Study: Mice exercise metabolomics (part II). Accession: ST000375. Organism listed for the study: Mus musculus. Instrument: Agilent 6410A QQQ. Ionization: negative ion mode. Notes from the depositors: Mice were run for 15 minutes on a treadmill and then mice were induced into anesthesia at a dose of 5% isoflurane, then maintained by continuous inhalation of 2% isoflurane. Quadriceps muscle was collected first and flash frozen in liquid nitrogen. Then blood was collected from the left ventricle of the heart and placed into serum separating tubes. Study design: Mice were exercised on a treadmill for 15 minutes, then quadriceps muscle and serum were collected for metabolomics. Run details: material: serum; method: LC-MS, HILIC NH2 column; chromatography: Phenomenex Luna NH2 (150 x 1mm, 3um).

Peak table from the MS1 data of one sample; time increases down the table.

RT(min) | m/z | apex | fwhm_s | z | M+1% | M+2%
33.43 | 241.220 | 7.8e2 | 8 | - | - | -
33.43 | 418.079 | 7.5e2 | 47 | - | - | -
33.45 | 129.095 | 1.1e3 | 39 | - | - | -
33.45 | 330.980 | 9.2e2 | 5 | - | - | -
33.46 | 334.151 | 8.1e2 | 18 | - | - | -
33.48 | 121.031 | 9.3e2 | 25 | - | - | -
33.50 | 195.038 | 1.0e3 | 39 | - | - | -
33.50 | 227.207 | 9.7e2 | 7 | - | - | -
33.50 | 225.083 | 7.7e2 | 19 | - | - | -
33.51 | 287.912 | 1.6e3 | 19 | - | - | -
33.51 | 250.045 | 1.1e3 | 39 | - | - | -
33.51 | 284.270 | 9.4e2 | 20 | - | - | -
33.51 | 261.132 | 8.4e2 | 14 | - | - | -
33.51 | 174.961 | 8.4e2 | 4 | - | - | -
33.51 | 366.892 | 7.6e2 | 32 | - | - | -
33.53 | 192.073 | 7.9e2 | 30 | - | - | -
33.55 | 180.994 | 1.2e3 | 22 | - | - | -
33.55 | 230.989 | 9.2e2 | 34 | - | - | -
33.55 | 487.295 | 8.8e2 | 51 | - | - | -
33.55 | 331.106 | 8.3e2 | 10 | - | - | -
33.55 | 214.919 | 7.8e2 | 26 | - | - | -
33.58 | 339.038 | 2.1e3 | 111 | - | - | -
33.58 | 209.938 | 1.7e3 | 42 | - | - | -
33.58 | 292.897 | 9.3e2 | 20 | - | - | -
33.58 | 196.910 | 7.4e2 | 19 | - | - | -
33.60 | 280.987 | 8.8e2 | 30 | - | - | -
33.61 | 250.983 | 1.1e3 | 35 | - | - | -
33.61 | 316.066 | 9.9e2 | 33 | - | - | -
33.65 | 225.081 | 1.0e3 | 9 | - | - | -
33.65 | 257.928 | 9.6e2 | 46 | - | - | -
33.65 | 330.086 | 8.8e2 | 14 | - | - | -
33.65 | 196.906 | 8.2e2 | 23 | - | - | -
33.66 | 234.925 | 1.4e3 | 53 | - | - | -
33.66 | 271.090 | 1.4e3 | 21 | - | - | -
33.66 | 209.068 | 1.2e3 | 13 | - | - | -
33.66 | 277.055 | 8.5e2 | 53 | - | - | -
33.66 | 251.038 | 8.1e2 | 17 | - | - | -
33.70 | 275.110 | 7.5e2 | 33 | - | - | -
33.75 | 209.071 | 1.6e3 | 117 | - | - | -
33.75 | 327.021 | 1.1e3 | 12 | - | - | -
33.75 | 288.073 | 8.5e2 | 18 | - | - | -
33.75 | 276.054 | 8.2e2 | 16 | - | - | -
33.75 | 286.110 | 7.9e2 | 15 | - | - | -
33.76 | 174.958 | 9.9e2 | 15 | - | - | -
33.76 | 198.957 | 7.7e2 | 16 | - | - | -
33.76 | 170.837 | 7.5e2 | 22 | - | - | -
33.78 | 331.107 | 8.7e2 | 17 | - | - | -
33.78 | 195.037 | 8.6e2 | 10 | - | - | -
33.78 | 162.842 | 8.0e2 | 62 | - | - | -
33.80 | 129.094 | 9.4e2 | 18 | - | - | -
33.80 | 211.070 | 9.0e2 | 12 | - | - | -
33.81 | 130.997 | 1.1e3 | 14 | - | - | -
33.81 | 225.085 | 1.0e3 | 12 | - | - | -
33.83 | 274.055 | 2.0e3 | 39 | - | - | -
33.86 | 292.893 | 1.0e3 | 45 | - | - | -
33.86 | 284.272 | 9.6e2 | 31 | - | - | -
33.86 | 195.039 | 8.1e2 | 13 | - | - | -
33.86 | 265.154 | 8.1e2 | 8 | - | - | -
33.88 | 280.985 | 7.7e2 | 8 | - | - | -
33.90 | 248.044 | 2.1e3 | 7 | - | - | -
33.91 | 256.242 | 1.4e3 | 10 | - | - | -
33.91 | 330.083 | 1.0e3 | 22 | - | - | -
33.91 | 261.134 | 9.2e2 | 6 | - | - | -
33.91 | 310.908 | 8.4e2 | 13 | - | - | -
33.93 | 329.098 | 1.2e3 | 18 | - | - | -
33.93 | 262.065 | 8.9e2 | 34 | - | - | -
33.95 | 265.150 | 1.1e3 | 37 | - | - | -
33.95 | 160.846 | 9.7e2 | 24 | - | - | -
33.96 | 234.006 | 8.5e2 | 48 | - | - | -
33.96 | 162.841 | 8.2e2 | 19 | - | - | -
33.98 | 326.032 | 1.4e3 | 111 | - | - | -
33.98 | 364.892 | 1.2e3 | 116 | - | - | -
33.98 | 230.988 | 1.0e3 | 27 | - | - | -
33.98 | 211.066 | 1.0e3 | 25 | - | - | -
34.00 | 341.036 | 9.4e2 | 53 | - | - | -
34.00 | 212.934 | 7.4e2 | 54 | - | - | -
34.01 | 287.919 | 1.1e3 | 10 | - | - | -
34.03 | 316.066 | 1.1e3 | 66 | - | - | -
34.03 | 235.186 | 1.1e3 | 8 | - | - | -
34.06 | 272.884 | 9.9e2 | 7 | - | - | -
34.06 | 174.960 | 8.7e2 | 12 | - | - | -
34.08 | 177.045 | 1.7e3 | 50 | - | - | -
34.08 | 197.809 | 1.5e3 | 21 | - | - | -
34.10 | 233.927 | 1.8e3 | 73 | - | - | -
34.11 | 209.937 | 1.4e3 | 25 | - | - | -
34.11 | 329.094 | 1.2e3 | 28 | - | - | -
34.11 | 253.017 | 1.1e3 | 7 | - | - | -
34.11 | 372.137 | 7.6e2 | 25 | - | - | -
34.13 | 233.002 | 1.1e3 | 6 | - | - | -
34.13 | 261.130 | 9.7e2 | 8 | - | - | -
34.13 | 250.983 | 9.1e2 | 10 | - | - | -
34.15 | 330.081 | 8.9e2 | 9 | - | - | -
34.16 | 276.055 | 8.2e2 | 15 | - | - | -
34.18 | 347.093 | 7.5e2 | 14 | - | - | -
34.20 | 227.203 | 1.4e3 | 21 | - | - | -
34.21 | 263.058 | 2.0e3 | 102 | - | - | -
34.21 | 271.092 | 1.0e3 | 8 | - | - | -
34.23 | 331.108 | 8.4e2 | 17 | - | - | -
34.23 | 135.973 | 7.6e2 | 43 | - | - | -
34.26 | 330.086 | 1.0e3 | 37 | - | - | -
